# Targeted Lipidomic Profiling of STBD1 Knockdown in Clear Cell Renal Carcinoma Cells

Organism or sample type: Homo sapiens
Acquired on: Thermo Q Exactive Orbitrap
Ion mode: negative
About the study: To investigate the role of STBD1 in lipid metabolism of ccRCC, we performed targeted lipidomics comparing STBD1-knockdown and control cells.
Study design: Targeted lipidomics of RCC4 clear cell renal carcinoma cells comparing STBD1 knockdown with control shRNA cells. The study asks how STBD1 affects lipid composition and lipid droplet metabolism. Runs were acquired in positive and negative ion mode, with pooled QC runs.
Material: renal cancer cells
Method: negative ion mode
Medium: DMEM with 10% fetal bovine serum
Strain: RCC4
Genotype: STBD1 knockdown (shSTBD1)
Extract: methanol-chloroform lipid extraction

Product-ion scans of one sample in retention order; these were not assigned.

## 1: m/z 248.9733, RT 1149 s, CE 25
112.9843 (2)
248.9731 (100)

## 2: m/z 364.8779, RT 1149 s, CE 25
92.9266 (100)
102.9554 (56)
170.9433 (11)
193.1767 (14)
228.9031 (19)
255.8766 (11)
281.8000 (11)
302.9472 (13)
342.1624 (14)

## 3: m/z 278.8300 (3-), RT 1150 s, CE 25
92.9267 (59)
94.9236 (100)
97.4793 (27)
150.8857 (11)
210.8421 (20)
273.9335 (13)
591.7150 (14)
667.3955 (15)

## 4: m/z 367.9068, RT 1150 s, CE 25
187.9412 (100)
231.9313 (76)
332.8925 (21)

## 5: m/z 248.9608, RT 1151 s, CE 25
112.9844 (100)

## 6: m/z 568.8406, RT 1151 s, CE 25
92.9262 (84)
100.0931 (25)
102.9551 (81)
170.0242 (23)
228.9026 (100)
328.0078 (25)
337.8841 (29)
351.2895 (28)

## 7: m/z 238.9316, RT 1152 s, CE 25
82.9436 (3)
102.9555 (100)
112.9843 (6)
195.1388 (9)

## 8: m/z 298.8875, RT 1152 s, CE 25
94.9238 (100)
102.9551 (33)
104.9520 (33)
230.9009 (7)
252.9960 (10)
261.8525 (7)

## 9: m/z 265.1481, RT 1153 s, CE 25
75.3514 (2)
86.5351 (2)
90.7993 (2)
96.9584 (8)
97.4762 (6)
97.4815 (4)
152.2164 (3)
158.1807 (3)
265.1478 (100)

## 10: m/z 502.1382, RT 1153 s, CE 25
83.5429 (10)
97.4766 (14)
105.4572 (12)
114.7686 (12)
154.2967 (12)
162.6075 (12)
188.8840 (16)
220.8532 (26)
456.1328 (100)

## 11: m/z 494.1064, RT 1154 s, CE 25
204.8393 (10)
220.8529 (20)
221.2567 (10)
221.9013 (15)
222.8505 (32)
335.4122 (9)
455.1529 (9)
456.1317 (56)
458.1303 (100)
494.1078 (54)

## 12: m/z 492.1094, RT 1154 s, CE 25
220.8534 (33)
228.7601 (6)
383.1016 (11)
428.2071 (6)
456.1323 (100)
492.1146 (29)

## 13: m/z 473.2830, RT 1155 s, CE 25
201.1655 (7)
205.7685 (7)
209.8736 (7)
268.8028 (12)
473.2833 (100)

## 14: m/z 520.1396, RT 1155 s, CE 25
214.7695 (55)
259.7843 (66)
335.6608 (60)
409.1359 (88)
411.1359 (100)
484.1584 (75)

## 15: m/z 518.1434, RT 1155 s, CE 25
119.9455 (79)
143.9150 (43)
179.0908 (40)
195.1957 (41)
231.0908 (41)
345.3946 (41)
409.1334 (100)
458.1263 (52)
482.1667 (57)

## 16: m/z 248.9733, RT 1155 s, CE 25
112.9844 (2)
248.9732 (100)

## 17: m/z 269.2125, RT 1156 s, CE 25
82.0558 (5)
92.9261 (21)
94.9232 (23)
107.0485 (7)
108.0067 (5)
149.0974 (7)
152.8824 (9)
155.0704 (5)
182.1206 (6)
269.2120 (100)

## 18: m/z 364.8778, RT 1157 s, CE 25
92.9267 (100)
101.9251 (14)
102.9555 (76)
171.2116 (12)
228.9023 (28)
317.6783 (14)
321.7288 (15)

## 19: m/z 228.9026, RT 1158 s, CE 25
78.9908 (7)
92.9266 (100)
102.9552 (33)
167.1443 (7)
184.9500 (6)
211.1346 (13)

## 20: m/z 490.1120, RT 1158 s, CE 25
92.9260 (47)
381.1045 (73)
438.9080 (43)
454.1372 (100)

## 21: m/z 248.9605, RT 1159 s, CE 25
112.9844 (100)

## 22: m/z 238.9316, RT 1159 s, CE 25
86.0101 (4)
102.9555 (100)
112.9841 (12)
133.0562 (5)
195.1396 (7)
206.9423 (6)

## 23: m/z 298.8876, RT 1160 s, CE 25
94.8727 (8)
94.9237 (100)
102.9550 (27)
104.9522 (31)
194.7759 (8)
210.0439 (6)

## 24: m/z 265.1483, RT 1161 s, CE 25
83.1165 (3)
96.9581 (7)
265.1480 (100)

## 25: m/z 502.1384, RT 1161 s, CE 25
85.0193 (13)
95.0428 (15)
220.8537 (29)
281.6900 (18)
456.1310 (100)

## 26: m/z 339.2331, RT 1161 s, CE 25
90.0832 (13)
163.1108 (19)
163.8750 (11)
286.2486 (12)
299.7337 (13)
339.2349 (100)

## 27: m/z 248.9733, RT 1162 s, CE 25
112.9844 (2)
248.9732 (100)

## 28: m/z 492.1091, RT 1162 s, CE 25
78.0608 (5)
220.8535 (30)
383.1026 (11)
455.0818 (5)
456.1323 (100)
492.1082 (37)

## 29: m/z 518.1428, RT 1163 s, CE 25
119.9455 (38)
219.0907 (29)
240.9673 (27)
409.1373 (100)
458.1260 (27)
494.7636 (27)

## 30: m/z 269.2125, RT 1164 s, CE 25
83.9830 (6)
92.9266 (29)
92.9309 (6)
94.9230 (18)
107.0484 (9)
149.0963 (9)
152.8828 (8)
191.1815 (6)
269.2122 (100)

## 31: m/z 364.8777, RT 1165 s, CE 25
92.9267 (100)
92.9315 (25)
102.9549 (57)
120.9865 (13)
228.9020 (39)

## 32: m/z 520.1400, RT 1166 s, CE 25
181.2264 (45)
247.0830 (44)
280.9950 (39)
312.9016 (35)
411.1320 (100)
420.3802 (47)
484.1642 (48)

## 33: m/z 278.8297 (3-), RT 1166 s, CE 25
92.9266 (100)
94.2430 (14)
94.9236 (96)
97.4782 (51)
112.5415 (14)
117.6884 (16)
122.3855 (14)
152.8833 (28)
210.8416 (26)
227.4065 (14)
302.2994 (17)
555.5298 (17)
759.0526 (17)
769.3577 (17)

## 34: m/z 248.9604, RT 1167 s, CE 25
112.9843 (100)

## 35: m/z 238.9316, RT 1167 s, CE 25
102.9555 (100)
109.9158 (4)
112.9842 (8)
135.0853 (4)
162.0899 (4)
195.1387 (9)

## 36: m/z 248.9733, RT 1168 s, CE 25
112.9844 (3)
248.9732 (100)

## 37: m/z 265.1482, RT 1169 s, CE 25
96.9582 (10)
265.1480 (100)

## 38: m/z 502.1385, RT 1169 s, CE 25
97.4780 (31)
103.6886 (13)
178.5460 (15)
220.8518 (26)
328.0482 (13)
456.1339 (100)

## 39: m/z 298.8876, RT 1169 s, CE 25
81.9836 (9)
85.9660 (8)
94.9237 (100)
102.9548 (26)
104.9521 (19)
106.1423 (8)
262.8936 (9)

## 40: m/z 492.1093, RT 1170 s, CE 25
117.9695 (6)
196.9138 (7)
220.8525 (36)
282.7719 (7)
317.0252 (7)
381.1027 (8)
383.1027 (10)
454.1359 (7)
456.1328 (100)
472.4876 (7)
492.1111 (46)

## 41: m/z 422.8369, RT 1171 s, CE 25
92.9262 (100)
97.4801 (64)
124.7224 (24)
126.3076 (24)
151.9874 (23)
218.8750 (34)

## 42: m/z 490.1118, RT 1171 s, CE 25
226.8942 (48)
381.1050 (94)
454.1365 (100)
470.0335 (45)

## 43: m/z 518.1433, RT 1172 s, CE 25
108.0952 (51)
119.9459 (76)
194.0049 (55)
409.1386 (100)
482.1675 (77)
498.1852 (66)

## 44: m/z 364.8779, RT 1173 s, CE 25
92.9265 (100)
102.9556 (65)
228.9044 (15)
259.2308 (14)
279.1733 (12)
295.3529 (11)
331.0080 (12)

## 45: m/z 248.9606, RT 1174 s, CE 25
112.9844 (100)

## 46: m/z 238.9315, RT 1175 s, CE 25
102.9555 (100)
112.9842 (9)
154.0620 (4)
195.1390 (12)

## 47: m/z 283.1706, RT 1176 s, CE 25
84.1023 (12)
107.0488 (35)
163.1124 (24)
173.1162 (13)
192.9019 (14)
283.1671 (100)

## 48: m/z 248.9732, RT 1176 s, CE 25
112.9844 (2)
248.9731 (100)

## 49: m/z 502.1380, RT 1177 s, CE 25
83.3072 (16)
88.4624 (16)
96.5169 (17)
96.5941 (17)
143.7832 (16)
220.8525 (26)
335.7614 (18)
456.1338 (100)

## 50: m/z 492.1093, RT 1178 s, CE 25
92.9261 (5)
94.9235 (5)
141.8786 (6)
159.1302 (5)
220.8533 (21)
381.1064 (9)
383.1029 (12)
454.1332 (8)
456.1329 (100)
492.1080 (33)

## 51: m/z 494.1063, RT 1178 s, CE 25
220.8533 (15)
222.8510 (22)
239.1622 (8)
456.1313 (33)
458.1302 (100)
494.1046 (48)

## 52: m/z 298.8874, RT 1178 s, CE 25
94.9237 (100)
102.9549 (20)
104.9521 (21)
246.8002 (8)
281.2137 (6)

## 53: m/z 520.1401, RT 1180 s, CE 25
265.7717 (42)
326.1965 (41)
380.2740 (39)
409.1358 (74)
411.1341 (100)
484.6928 (47)

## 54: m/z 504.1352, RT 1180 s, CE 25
209.1751 (18)
222.8497 (27)
267.0287 (15)
294.9349 (16)
458.1291 (100)

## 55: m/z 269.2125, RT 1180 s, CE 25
83.0527 (5)
92.9266 (35)
92.9310 (6)
94.9231 (23)
113.8874 (6)
149.0962 (9)
150.8857 (9)
269.2120 (100)

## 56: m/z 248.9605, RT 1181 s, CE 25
112.9843 (100)

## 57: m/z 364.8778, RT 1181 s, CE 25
92.9265 (100)
102.9555 (61)
211.0655 (13)
228.9029 (26)
295.8307 (11)

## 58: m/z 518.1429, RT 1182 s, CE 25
87.9586 (24)
119.9456 (61)
125.8717 (37)
409.1365 (100)
482.1669 (48)

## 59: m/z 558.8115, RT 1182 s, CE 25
80.1618 (48)
87.0720 (45)
92.9262 (100)
218.8731 (87)

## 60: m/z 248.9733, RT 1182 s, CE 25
112.9844 (3)
248.9731 (100)

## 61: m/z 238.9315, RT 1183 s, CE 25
84.9529 (3)
102.9555 (100)
112.9839 (12)
158.9230 (4)
195.1388 (9)

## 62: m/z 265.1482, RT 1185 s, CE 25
75.0100 (3)
96.9582 (6)
126.1611 (3)
220.8189 (4)
265.1477 (100)

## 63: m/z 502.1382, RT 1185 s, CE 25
75.0047 (13)
220.8531 (45)
385.1346 (16)
442.2382 (15)
456.1346 (100)

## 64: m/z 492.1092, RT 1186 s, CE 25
103.0468 (5)
114.1535 (6)
127.8694 (6)
218.8583 (6)
220.8525 (28)
307.2085 (6)
343.0539 (6)
381.1064 (6)
383.1020 (11)
407.2986 (7)
456.1325 (100)
492.1082 (33)

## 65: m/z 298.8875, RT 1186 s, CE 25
94.9237 (100)
102.9556 (18)
104.9523 (23)
242.1426 (7)

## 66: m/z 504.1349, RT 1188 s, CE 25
93.0246 (8)
140.9406 (8)
222.8505 (23)
458.1296 (100)

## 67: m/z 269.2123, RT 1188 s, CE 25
92.9261 (24)
94.9232 (24)
98.9619 (6)
125.9040 (7)
149.0962 (15)
150.9212 (7)
225.2214 (9)
269.2123 (100)

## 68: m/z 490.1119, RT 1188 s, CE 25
188.9915 (23)
276.2148 (32)
342.0552 (24)
381.1059 (83)
406.9522 (27)
454.1351 (100)

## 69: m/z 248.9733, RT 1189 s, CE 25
112.9844 (2)
248.9731 (100)

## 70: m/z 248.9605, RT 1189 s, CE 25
112.9843 (100)

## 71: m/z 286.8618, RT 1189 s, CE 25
92.9267 (100)
102.9552 (10)
150.8852 (9)
260.8482 (6)

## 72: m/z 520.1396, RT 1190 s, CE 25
252.7514 (49)
409.1357 (65)
411.1376 (100)
484.1646 (61)

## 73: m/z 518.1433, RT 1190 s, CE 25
109.0405 (33)
109.8794 (40)
119.9456 (100)
125.8723 (41)
409.1386 (74)
419.4978 (36)
458.1284 (60)
482.1645 (84)

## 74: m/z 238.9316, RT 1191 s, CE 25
102.9555 (100)
111.0561 (3)
112.9841 (8)
195.1385 (8)
